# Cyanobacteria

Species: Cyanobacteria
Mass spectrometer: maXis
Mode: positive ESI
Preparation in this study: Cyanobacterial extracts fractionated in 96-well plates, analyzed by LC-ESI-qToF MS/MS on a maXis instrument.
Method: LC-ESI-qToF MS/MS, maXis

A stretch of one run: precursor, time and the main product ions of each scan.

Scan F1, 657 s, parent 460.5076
tall, >40% at m/z 458.4830 458.3351 435.2208 427.2406 385.2377 378.9939 339.3317 324.9051 291.1493 258.8697 255.9004 241.0450 226.9501 220.0551 184.8902 158.9624 135.0429.
medium, 10-40% at m/z 458.4069 338.1670 326.8730 244.9913 182.1861.

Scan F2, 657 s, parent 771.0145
tall, >40% at m/z 226.9496 158.9624.
medium, 10-40% at m/z 768.5337 767.5255 711.6564 702.8570 672.5298 634.8694 589.4797 566.8896 519.3606 498.9058 447.2853 431.9181 430.9149 391.2804 362.9275 295.2214 243.9364 158.9848 130.0846 111.0382.

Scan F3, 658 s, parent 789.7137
tall, >40% at m/z 787.5979 786.5817 730.5201 679.4231 678.4313 677.4244 562.3375 226.9506.
medium, 10-40% at m/z 787.4854 722.8611 702.8720 674.4575 523.3248 511.2837 362.9214 301.1292 280.0959 279.0820 207.1028 174.9367 158.9619 113.1348.

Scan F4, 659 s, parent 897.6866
tall, >40% at m/z 460.4121.
medium, 10-40% at m/z 894.7018 893.7317 828.8063 772.7261 760.8229 691.5164 656.2853 498.9036 466.5288 462.4190 461.4794 461.4103 270.9837 226.9479.
short, <10% at m/z 642.2491 625.2732 583.2576 484.2767 462.3280 227.9563 200.9543.

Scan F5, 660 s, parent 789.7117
tall, >40% at m/z 787.5878 786.5764 730.5236 729.5282 722.4810 721.4929 678.4240 677.4250 618.4025 523.3193 509.2675 297.0989 280.0933 279.0876 261.0741 174.9385.
medium, 10-40% at m/z 617.4031 603.3839 571.2228 462.1593 453.1845 361.2339.

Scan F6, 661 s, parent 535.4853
tall, >40% at m/z 533.8176 533.3742 533.3383 532.8636 532.4680 532.4205 532.1131 495.3076 494.3337 492.5521 457.3875 453.7794 401.9089 338.8070 274.7967 226.9534.
medium, 10-40% at m/z 487.8067 465.7978 464.4329 303.1898 285.2424 202.8963.

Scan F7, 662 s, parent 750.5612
tall, >40% at m/z 711.3802 710.3925 709.3789.
medium, 10-40% at m/z 747.5125 746.8432 712.3849 314.2918 252.0875 226.9514 158.9598.
short, <10% at m/z 748.8489 716.9046 713.4771 713.3949 659.5344 580.4049 498.8839 468.5464 362.9164 342.2370 309.2738 227.9566.

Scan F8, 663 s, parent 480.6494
tall, >40% at m/z 477.3272 464.1494 447.0861 441.2881 345.9319 342.9071 342.7781 277.2895 276.9250 256.2850 242.2736 231.1706 226.9479 206.0435 204.1823 192.1318 183.1930 179.1376 175.9581 173.0531.

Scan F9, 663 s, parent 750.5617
tall, >40% at m/z 711.3817 710.3821 709.3794.
medium, 10-40% at m/z 748.4984 747.5022 712.3784.
short, <10% at m/z 746.8363 746.4999 693.3355 681.4728 637.7048 632.7542 594.2995 495.2828 439.3102 377.6766 363.1796 322.3550 321.1221 310.2332 307.2225 232.9198.

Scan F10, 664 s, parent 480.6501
tall, >40% at m/z 447.2547 434.3399 371.1650 356.7497 350.6974 328.8044 288.2760 287.0676 268.2870 256.2932 228.2360 226.9461 206.9416 206.0379 187.8172 182.1924 141.1626.

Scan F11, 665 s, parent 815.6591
tall, >40% at m/z 748.5026 747.5034.
medium, 10-40% at m/z 749.5087 493.2752.
short, <10% at m/z 813.6221 812.6241 769.4822 750.5029 744.4365 682.4333 540.1951 533.2585 496.2975 495.2866 494.2753 353.1586 313.2676 312.1508 311.2598 297.0958 259.0712 185.0513.

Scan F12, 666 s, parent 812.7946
tall, >40% at m/z 748.5036 747.5026.
medium, 10-40% at m/z 749.5094 493.2729.
short, <10% at m/z 809.5397 769.4813 747.6163 595.4098 586.4576 497.3137 495.2936 494.2761 479.8578 434.3904 299.0584 291.1864 281.0655 279.0894 226.9511 210.0771 146.1186 131.0851.

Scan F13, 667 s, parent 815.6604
tall, >40% at m/z 748.5043 747.5007.
medium, 10-40% at m/z 813.6172 812.6193 749.5064 494.2773 493.2767 430.9138 297.0914 279.0916 226.9492.
short, <10% at m/z 769.4786 747.6034 707.5482 648.4312 530.8756 523.5962 495.2969 418.3936 320.8571 299.0708 242.9243.

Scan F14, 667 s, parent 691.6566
tall, >40% at m/z 689.4935 580.3829 578.3762 577.3691 226.9510.
medium, 10-40% at m/z 689.7059 689.6484 688.4834 649.4283 648.9532 488.7402 480.5344 465.2479 447.2350 433.2967 396.7039 366.4004 348.2467 311.3009 277.1446 218.9202 166.0547.

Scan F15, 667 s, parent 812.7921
tall, >40% at m/z 748.5054 747.5008.
medium, 10-40% at m/z 810.5226 809.5234 769.5915 749.5029 534.1853 496.3051 495.2858 494.2698 493.2741 297.0938 279.0853.
short, <10% at m/z 683.4744 441.0947 386.2110 366.2251 319.2372 243.0703 236.0962 145.0579 129.0517.

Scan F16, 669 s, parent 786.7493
tall, >40% at m/z 729.5248 617.4055 279.0856.
medium, 10-40% at m/z 784.5720 730.5341 678.4324 677.4183 674.4597 649.4175 648.4137 618.4122 560.3321 298.1082 297.0961 280.0864 251.0898 235.0939 233.0770 227.9509 226.9494 215.0970 189.0885.

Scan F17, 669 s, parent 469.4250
tall, >40% at m/z 467.5372 466.5341.
medium, 10-40% at m/z 467.3140 466.8115 352.7959.
short, <10% at m/z 467.8239 467.2042 466.3199 466.2798 464.9057 392.6752 382.2357 329.1713 283.0363 264.9212 243.2841 242.2813 242.2515 220.2116 200.9483 183.9296 100.8822.

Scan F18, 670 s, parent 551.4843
tall, >40% at m/z 497.2785.
medium, 10-40% at m/z 498.2814 441.2125.
short, <10% at m/z 523.5823 515.2910 509.5517 505.3510 499.2862 486.7753 481.2542 475.3089 475.1961 466.0049 456.3122 455.1354 442.2148 387.2519 357.4162 320.8534 268.2921 223.0826 134.1770.

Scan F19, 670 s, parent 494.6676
tall, >40% at m/z 226.9518.
medium, 10-40% at m/z 492.4117 487.4253 485.7966 475.3480 461.7700 456.3150 455.3069 447.7820 430.3560 362.9213 309.1974 308.1926 294.9359 254.2793 233.8782 211.2529 182.1284 165.0866 161.1369 158.9639 149.0251.

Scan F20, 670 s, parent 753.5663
tall, >40% at m/z 712.3812 711.3811 710.3814 709.3802.
medium, 10-40% at m/z 713.3877.
short, <10% at m/z 751.5221 751.4343 750.5163 749.4992 714.3954 710.4873 696.3460 695.3479 694.3553 693.3494 653.3262 645.4368 631.4257 583.8872 494.8214 251.1220 189.1373.

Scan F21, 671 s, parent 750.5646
tall, >40% at m/z 711.3807 710.3851 709.3822.
medium, 10-40% at m/z 748.5039 747.4998 712.3826.
short, <10% at m/z 746.8472 714.4053 713.3815 695.3415 694.3538 693.3500 653.3087 631.4349 496.2993 495.2870 494.2730 493.2791 447.9031 446.8900 430.9097 362.9420.

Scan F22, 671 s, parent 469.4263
tall, >40% at m/z 467.5352 466.5310.
medium, 10-40% at m/z 467.3336 467.2894 329.1752 182.1823.
short, <10% at m/z 467.8156 467.7467 466.3188 466.2887 433.2180 398.9789 397.2555 349.7674 243.2874 235.1706 212.0869 209.1151 200.9518 169.0507 163.1161 133.1142.

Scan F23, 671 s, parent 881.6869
tall, >40% at m/z 879.4911 583.2492.
medium, 10-40% at m/z 748.5024 584.2557 469.3202.
short, <10% at m/z 881.6908 878.6015 773.5441 747.5054 626.2615 623.2440 585.2546 468.7759 438.5000 374.1599 362.9258 329.0277 312.1617 302.1743 277.1016 226.9534 175.0360.

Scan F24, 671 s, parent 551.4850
tall, >40% at m/z 498.2762 497.2799.
medium, 10-40% at m/z 549.8469 549.4078 548.8418 548.5829 548.4857 532.1558 514.3928 481.2589 433.3671 422.8466 377.7166 299.1773 267.1611 254.2790 229.0883 226.2566 219.1174 182.1918 175.1598 115.8947.

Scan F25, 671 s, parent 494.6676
tall, >40% at m/z 492.5490 226.9516 182.1886 158.9663.
medium, 10-40% at m/z 491.8293 478.3948 450.9886 450.3887 447.3445 430.9345 425.1783 408.7935 394.3375 381.3028 373.8471 318.7894 294.9377 270.3151 257.1309 242.2827 141.1654 133.0659.

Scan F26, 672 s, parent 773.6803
tall, >40% at m/z 521.3069 493.2762 226.9536.
medium, 10-40% at m/z 769.5480 704.4130 495.2809 494.2851 473.0663 417.0082 362.9260 243.0827 178.2153 158.9634 121.1069.
short, <10% at m/z 705.4103 702.5076 493.0504 430.9197 365.2664 356.3752 218.2053 135.0246.

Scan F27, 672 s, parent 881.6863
tall, >40% at m/z 879.4890 583.2514.
medium, 10-40% at m/z 825.6091 747.5020 625.2651 585.2501 584.2523 438.5017 341.2103 226.9526.
short, <10% at m/z 879.6923 879.5969 878.6246 845.6107 824.6040 773.5181 748.4901 712.4869 623.2449 243.0920 146.1218 98.0481.

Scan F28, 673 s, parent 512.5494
tall, >40% at m/z 471.3281 470.3357 469.3286.
medium, 10-40% at m/z 510.8381 510.5663 510.3447 509.5888 492.5405 486.7584 467.0618 446.9913 429.3392 387.8558 364.1072 360.1421 312.8103 244.9418 243.9479 232.1349 226.9502 215.1149 182.1931.

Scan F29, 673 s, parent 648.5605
tall, >40% at m/z 646.5176 645.4802 645.4099 614.8831 523.3963 470.3245 394.1957 376.8355 370.3349 339.1953 320.2517 319.2304 226.9479 181.1631 159.1200 158.9593.
medium, 10-40% at m/z 646.3989 612.4377 310.3222 298.1973 206.0787 128.0319.

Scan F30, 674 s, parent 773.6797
tall, >40% at m/z 521.3049 493.2763.
medium, 10-40% at m/z 522.3074 498.8967 494.2786 430.9104 362.9221 226.9524.
short, <10% at m/z 649.4653 636.4277 611.4716 566.8897 519.3583 500.3263 499.3119 473.0640 335.2148 326.9279 310.2386 309.2422 158.9585 107.0833.

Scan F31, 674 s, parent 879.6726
tall, >40% at m/z 583.2519.
medium, 10-40% at m/z 877.6031 876.5840 875.5742 873.2222 858.5003 824.6000 747.4921 625.2684 624.2485 616.4998 585.2576 584.2553 430.9074 341.2004 323.1076 305.0948 287.1013 277.1027 241.0822 235.0943 226.9503.

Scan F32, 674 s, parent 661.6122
tall, >40% at m/z 574.4443 421.2693.
medium, 10-40% at m/z 659.4991 658.5606 643.4669 632.0906 599.4863 576.4579 575.4404 496.9977 483.7680 456.8427 435.2881 423.2804 403.2376 389.0242 359.2686 241.1131 233.2305 226.9567 184.8810 140.1151.

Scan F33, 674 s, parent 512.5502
tall, >40% at m/z 470.3305 469.3253.
medium, 10-40% at m/z 510.8451 510.5805 510.3376 509.5795 509.4800 476.7594 417.3521 372.6513 330.1880 318.7916 294.6882 228.2276 182.1956 105.0664.
short, <10% at m/z 308.6938 254.2889 226.9549 195.1066 179.1408 124.1147.

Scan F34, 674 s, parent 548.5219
tall, >40% at m/z 546.3876 545.3611 294.1812 203.1151 185.9622 172.0942.
medium, 10-40% at m/z 545.4968 545.4037 530.4079 513.3866 512.3860 498.8273 497.2791 472.6921 467.1614 307.1538 232.1346 229.1666 225.0906 212.1071 190.1147 158.9604.

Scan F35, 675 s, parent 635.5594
tall, >40% at m/z 633.4265 632.5918 498.8981 430.9159 362.9223 294.2413 226.9490 145.0590.
medium, 10-40% at m/z 623.1413 621.4867 469.3294 399.2757 364.9338 355.1812 341.2188 294.9369 266.2469 252.2335 241.1131 185.0975 164.1012 146.0615.

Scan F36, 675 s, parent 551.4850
tall, >40% at m/z 549.4056 548.4028.
medium, 10-40% at m/z 549.3617 542.6213 534.8012 531.6671 498.2746 497.2732 492.5425 481.1783 469.3257 442.3142 381.1885 284.2889 271.2842 270.3279 254.2751 224.1591 213.1075 201.0915 179.1774 164.0776.

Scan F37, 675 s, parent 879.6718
tall, >40% at m/z 583.2492.
medium, 10-40% at m/z 877.5980 876.5804 875.5864 844.0737 824.5964 747.5011 623.2532 616.4898 585.2501 584.2536 430.9068 374.1546 341.2014 329.0169 323.1105 305.0982 288.9925 288.0990 282.0987 226.9518 144.1121.

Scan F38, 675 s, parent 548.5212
tall, >40% at m/z 546.4603 545.3897 545.3600 538.8220 497.2729 469.3197 312.1900 303.2413 261.0282 243.9449 191.1205 183.0690 169.1043 165.1295 153.0872.
medium, 10-40% at m/z 546.5829 484.4580 482.3315 411.1290 359.2307 226.9447 212.1005.

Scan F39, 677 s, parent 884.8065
tall, >40% at m/z 882.4979 881.4971.
medium, 10-40% at m/z 880.4940 819.4239 775.5332 773.4918 748.4923 747.4993 626.2576 585.2563 584.2611 583.2537 439.4976 438.5011 346.1560 328.1479 226.9488.
short, <10% at m/z 777.5377 716.3928 663.4446 437.1856 218.1251.

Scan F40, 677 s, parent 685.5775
tall, >40% at m/z 683.4513 653.4460 621.4417 577.3637 413.2357 226.9490.
medium, 10-40% at m/z 654.4526 560.5129 469.3262 448.2569 447.2404 434.4353 414.2447 412.2479 409.1464 373.2459 305.1680 301.7256 285.1758 239.0956 235.0905 227.9564.

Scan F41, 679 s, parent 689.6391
tall, >40% at m/z 687.4920 686.4434 685.9792 579.3901 578.3698 577.3669 465.2462 442.7430 420.8860 350.9967 271.1574 216.9228.
medium, 10-40% at m/z 686.5154 685.5936 652.4053 635.4525 622.3915 620.4930 452.1981 430.8983 241.0699 226.9500.

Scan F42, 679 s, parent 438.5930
tall, >40% at m/z 435.2666 420.4217 373.1664 317.0222 303.0519 296.2516 270.3106 214.2662 190.1487 182.1865 149.0252 97.1063.

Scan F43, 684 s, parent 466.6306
tall, >40% at m/z 464.3780 463.2636 424.5217 422.3717 403.8950 389.1968 385.2063 382.9870 364.2868 352.7996 343.1255 336.8214 334.0295 333.3134 329.0109 314.9843 264.9309 255.9322 243.2468 226.9455 214.2456 213.7653.

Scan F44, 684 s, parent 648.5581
tall, >40% at m/z 645.5993 436.2102 394.1971 226.9491.
medium, 10-40% at m/z 644.9489 635.5093 600.1179 440.9481 438.2167 437.2137 419.2035 397.2214 382.1968 362.9213 321.8613 320.2690 289.1153 282.3155 276.1613 259.1355 209.1092 117.1276.

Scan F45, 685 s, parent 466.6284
tall, >40% at m/z 464.3613 464.2755 459.2506 447.4287 446.4297 399.1857 396.9304 362.9307 362.8966 352.8032 305.2560 288.1587 284.2734 243.2967 242.2864 226.9433 151.0730.

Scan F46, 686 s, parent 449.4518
tall, >40% at m/z 447.4301 447.3480 418.4091 409.4873 408.3001 403.7566 338.2268 338.1389 337.2247 304.0897 289.1723 268.8594 253.8362 244.9206 242.9220 226.9503 198.1854 183.1978 182.1871 149.0259 141.1649 107.9731.

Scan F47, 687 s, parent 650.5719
tall, >40% at m/z 648.4235.
medium, 10-40% at m/z 648.7003 647.4534 631.4709 438.2218 437.2122 396.2057 394.1978 242.9468 107.9640.
short, <10% at m/z 647.5624 614.3961 607.4456 536.5923 436.2014 430.9082 422.3325 394.1096 371.2479 344.2263 341.2200 266.2390.

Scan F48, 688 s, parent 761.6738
tall, >40% at m/z 759.5703 624.8727 551.3796 510.2931 493.2780 318.1400 226.9463.
medium, 10-40% at m/z 758.5714 695.5944 652.4879 594.4094 509.3187 498.8953 433.3389 420.7383 413.2527 360.1765 352.8155 331.1703 309.2327 256.1143 161.1247.

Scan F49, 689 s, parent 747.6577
tall, >40% at m/z 711.3794 710.3807 709.3809.
short, <10% at m/z 745.5121 743.5106 712.3796 711.4607 695.3467 694.3467 693.3406 678.5894 666.2548 653.3778 644.3543 641.4830 604.1140 521.2137 362.9285 338.2226 336.9246 235.2028 226.9495.

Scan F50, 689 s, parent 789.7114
tall, >40% at m/z 279.0850.
medium, 10-40% at m/z 787.5836 786.5863 731.5316 730.5341 729.5243 677.4220 650.4370 617.3997 297.0944 280.0866 261.0726 251.0892 234.0874 233.0784 226.9474 215.0679 205.0833 189.0883.
short, <10% at m/z 786.4273 651.4370 352.9010.

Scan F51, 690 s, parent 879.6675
tall, >40% at m/z 876.5903 824.5943 772.4992 583.2518 226.9495.
medium, 10-40% at m/z 877.6570 876.6237 855.5239 712.4664 633.5280 624.2502 609.2587 600.3483 543.4169 505.2846 498.9255 397.2557 374.1575 324.1337 305.1866 287.0967 160.0854.

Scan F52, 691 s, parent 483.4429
tall, >40% at m/z 481.5538 480.5450.
medium, 10-40% at m/z 481.3079 477.2488 447.0732 415.8270 412.9992 385.9745 368.9323 348.9657 329.1713 295.1478 276.9441 255.2337 242.2842 232.1389 181.9442 174.9316 95.0916.
short, <10% at m/z 481.2643.

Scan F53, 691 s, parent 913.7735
tall, >40% at m/z 657.3604 469.3286 226.9480.
medium, 10-40% at m/z 911.7286 909.6411 805.5611 751.5825 748.4922 745.4927 660.3737 659.3665 658.3466 641.2534 591.2621 550.2652 545.3633 470.3307 449.3576 362.9210 347.0982 315.8168 307.0809.

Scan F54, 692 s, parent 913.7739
tall, >40% at m/z 659.3600 657.3455 469.3229.
medium, 10-40% at m/z 911.4749 910.7267 910.6901 909.6323 846.4926 752.5364 660.3604 658.3489 566.8818 497.3023 470.3286 405.1324 365.1107 347.1148 313.2761 311.2578 304.2459 226.9526 158.9610.

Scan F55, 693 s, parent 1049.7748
tall, >40% at m/z 914.5882 913.5897.
medium, 10-40% at m/z 915.5901.
short, <10% at m/z 1047.7092 1046.8120 1046.7118 1045.7167 1007.5871 916.5882 774.5044 711.1070 659.3577 657.3390 654.9464 634.8777 527.2062 430.9098 404.9131 379.2161 335.2140 309.2857 226.9529.

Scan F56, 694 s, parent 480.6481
tall, >40% at m/z 463.4959 436.4265 421.4610 416.0121 391.1513 385.4689 367.0793 351.1762 344.9387 275.3456 271.3086 270.3130 267.1550 256.2639 234.9299 226.9460 207.0942 183.1876 172.1128 113.0777.

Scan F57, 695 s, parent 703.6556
tall, >40% at m/z 592.3873 591.3832 430.9136.
medium, 10-40% at m/z 701.5423 701.4637 700.0032 699.4764 647.4305 593.3983 566.8917 480.2660 479.2592 461.2466 367.1370 362.9277 294.9473 226.9491 158.9626.
short, <10% at m/z 636.4143 432.9192 419.2789 350.1247.

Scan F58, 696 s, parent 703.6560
tall, >40% at m/z 591.3867 479.2609 430.9146 226.9490.
medium, 10-40% at m/z 701.4907 636.4256 634.8719 593.3899 592.3931 566.8875 498.9000 480.2675 462.2606 461.2462 362.9254 310.3085 227.9522 158.9621.
short, <10% at m/z 637.4377 494.5635 367.1369 294.9384.

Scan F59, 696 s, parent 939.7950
tall, >40% at m/z 685.3806 657.3475 226.9532.
medium, 10-40% at m/z 937.5917 937.5002 935.5111 913.5914 778.5739 778.5270 686.3847 659.3672 658.3491 635.8676 634.8829 566.9048 523.3247 494.5677 483.3498 482.5461 365.1008 362.9203 184.8902.

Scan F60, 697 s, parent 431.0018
tall, >40% at m/z 226.9511.
medium, 10-40% at m/z 429.3782 294.9379 165.0887 158.9618.
short, <10% at m/z 429.3141 428.3076 427.3256 403.2100 401.3738 401.3379 390.3780 362.7166 227.9514 191.1665 175.1107 167.0959 166.0954 151.8797 150.0945 149.0965 135.0789.

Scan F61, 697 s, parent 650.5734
tall, >40% at m/z 648.4268 647.4380 438.2314 396.2178 243.9411.
medium, 10-40% at m/z 641.1227 609.5679 597.8130 592.7002 549.3741 464.1366 457.2168 439.2267 397.2181 393.2064 379.1880 376.1771 344.2227 342.2693 282.3197 226.9543 175.9439.

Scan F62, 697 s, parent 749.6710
tall, >40% at m/z 711.3819 710.3854 709.3810.
medium, 10-40% at m/z 712.3844 693.3447.
short, <10% at m/z 747.8433 747.5103 746.8386 746.5881 745.5695 745.4086 710.2175 679.3743 653.3182 630.5193 447.9028 447.3765 442.3018 396.2113 292.1571 226.9499 158.9588.

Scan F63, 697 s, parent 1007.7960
tall, >40% at m/z 940.6149 939.6072.
medium, 10-40% at m/z 1004.6927 942.5932 941.6077 702.8696 657.3486 362.9255 226.9525 146.1193.
short, <10% at m/z 972.4742 846.1185 838.8463 770.8508 755.0897 686.3898 668.7614 627.5494 435.2069 337.1853 222.1131 147.1250.
